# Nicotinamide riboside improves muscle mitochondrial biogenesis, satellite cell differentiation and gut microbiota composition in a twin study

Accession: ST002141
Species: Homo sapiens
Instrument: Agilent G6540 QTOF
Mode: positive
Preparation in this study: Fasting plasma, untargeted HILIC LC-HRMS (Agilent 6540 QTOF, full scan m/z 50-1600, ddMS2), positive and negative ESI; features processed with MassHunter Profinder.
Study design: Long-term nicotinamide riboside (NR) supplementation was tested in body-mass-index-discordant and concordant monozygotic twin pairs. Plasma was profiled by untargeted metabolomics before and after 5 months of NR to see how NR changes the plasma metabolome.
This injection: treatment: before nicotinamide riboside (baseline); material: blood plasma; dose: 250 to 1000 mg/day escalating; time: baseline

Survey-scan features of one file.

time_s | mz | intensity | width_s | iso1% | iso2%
449 | 261.893 | 4.6e2 | 5 | - | -
449 | 318.886 | 4.3e2 | 4 | - | -
449 | 413.266 | 6.8e2 | 4 | - | -
449 | 271.917 | 6.8e2 | 13 | - | -
449 | 277.861 | 6.6e2 | 8 | - | -
449 | 239.148 | 5.4e2 | 8 | - | -
449 | 181.990 | 4.6e2 | 6 | - | -
450 | 308.294 | 6.8e2 | 6 | - | -
450 | 183.988 | 6.2e2 | 13 | - | -
450 | 261.889 | 5.5e2 | 3 | - | -
450 | 209.947 | 5.2e2 | 9 | - | -
450 | 208.135 | 6.9e2 | 11 | - | -
450 | 251.185 | 6.3e2 | 9 | - | -
450 | 497.423 | 4.5e2 | 12 | - | -
450 | 417.847 | 4.3e2 | 8 | - | -
450 | 340.350 | 4.1e2 | 6 | - | -
451 | 336.322 | 6.1e2 | 20 | - | -
452 | 64.016 | 1.4e3 | 38 | - | -
452 | 394.164 | 4.9e2 | 15 | - | -
452 | 133.076 | 4.3e2 | 10 | - | -
452 | 378.322 | 4.3e2 | 12 | - | -
452 | 384.348 | 8.2e2 | 16 | - | -
452 | 272.233 | 5.2e2 | 9 | - | -
452 | 311.312 | 4.8e2 | 7 | - | -
452 | 284.328 | 4.3e2 | 12 | - | -
452 | 122.054 | 4.1e2 | 16 | - | -
453 | 658.511 | 5.1e2 | 12 | - | -
453 | 243.287 | 5.1e2 | 20 | - | -
453 | 203.063 | 5.0e2 | 19 | - | -
453 | 300.201 | 4.6e2 | 3 | - | -
453 | 195.184 | 4.5e2 | 11 | - | -
453 | 923.013 | 1.8e3 | 21 | - | -
453 | 428.335 | 4.5e2 | 6 | - | -
453 | 210.163 | 4.4e2 | 8 | - | -
455 | 255.939 | 1.1e3 | 7 | - | -
455 | 145.985 | 1.1e3 | 62 | - | -
455 | 110.008 | 1.5e3 | 4 | - | -
455 | 358.368 | 1.1e3 | 39 | - | -
455 | 223.988 | 8.0e2 | 4 | - | -
455 | 296.965 | 4.3e2 | 5 | - | -
456 | 239.017 | 4.8e2 | 4 | - | -
457 | 308.294 | 6.5e2 | 16 | - | -
457 | 212.141 | 5.4e2 | 5 | - | -
457 | 584.473 | 4.9e2 | 16 | - | -
458 | 439.383 | 5.7e2 | 20 | - | -
458 | 111.091 | 4.2e2 | 9 | - | -
458 | 322.287 | 5.6e2 | 26 | - | -
458 | 114.055 | 5.0e2 | 12 | - | -
459 | 600.468 | 6.3e2 | 29 | - | -
459 | 229.199 | 4.7e2 | 26 | - | -
459 | 213.195 | 4.2e2 | 5 | - | -
460 | 174.953 | 4.7e2 | 7 | - | -
460 | 644.492 | 4.3e2 | 12 | - | -
460 | 266.221 | 5.3e2 | 9 | - | -
460 | 178.121 | 5.0e2 | 7 | - | -
460 | 145.074 | 4.3e2 | 5 | - | -
460 | 794.645 | 4.1e2 | 15 | - | -
461 | 300.199 | 6.3e2 | 6 | - | -
461 | 239.149 | 5.5e2 | 12 | - | -
461 | 377.327 | 5.3e2 | 10 | - | -
461 | 311.315 | 5.2e2 | 13 | - | -
461 | 378.321 | 4.6e2 | 5 | - | -
461 | 380.335 | 7.3e2 | 9 | - | -
462 | 104.070 | 9.7e2 | 9 | - | -
463 | 214.253 | 5.1e2 | 12 | - | -
463 | 344.227 | 5.0e2 | 10 | - | -
463 | 131.929 | 4.7e2 | 12 | - | -
463 | 425.365 | 4.6e2 | 5 | - | -
464 | 663.454 | 1.5e3 | 50 | - | -
464 | 316.320 | 5.5e2 | 18 | - | -
464 | 271.917 | 7.1e2 | 6 | - | -
467 | 157.170 | 6.3e2 | 7 | - | -
467 | 142.098 | 5.5e2 | 3 | - | -
467 | 364.339 | 5.4e2 | 15 | - | -
467 | 227.172 | 5.4e2 | 10 | - | -
467 | 282.280 | 4.1e2 | 5 | - | -
468 | 152.118 | 6.2e2 | 11 | - | -
468 | 556.442 | 5.5e2 | 9 | - | -
468 | 340.353 | 4.9e2 | 27 | - | -
468 | 359.371 | 4.4e2 | 3 | - | -
468 | 145.076 | 6.6e2 | 5 | - | -
469 | 279.158 | 4.4e2 | 10 | - | -
469 | 256.262 | 4.2e2 | 4 | - | -
470 | 538.537 | 4.5e2 | 20 | - | -
470 | 384.398 | 4.4e2 | 9 | - | -
471 | 225.132 | 6.0e2 | 15 | - | -
471 | 384.403 | 5.7e2 | 18 | - | -
472 | 284.295 | 9.9e2 | 23 | 30 | -
472 | 183.986 | 4.4e2 | 5 | - | -
472 | 222.149 | 5.2e2 | 7 | - | -
472 | 199.142 | 4.4e2 | 11 | - | -
473 | 271.916 | 6.7e2 | 9 | - | -
473 | 322.284 | 5.2e2 | 21 | - | -
474 | 172.956 | 8.5e2 | 15 | - | -
474 | 565.566 | 5.9e2 | 15 | - | -
474 | 239.147 | 5.0e2 | 6 | - | -
474 | 325.201 | 4.3e2 | 10 | - | -
474 | 241.031 | 1.1e3 | 3 | - | -
474 | 239.081 | 4.7e2 | 10 | - | -
475 | 794.652 | 5.8e2 | 7 | - | -
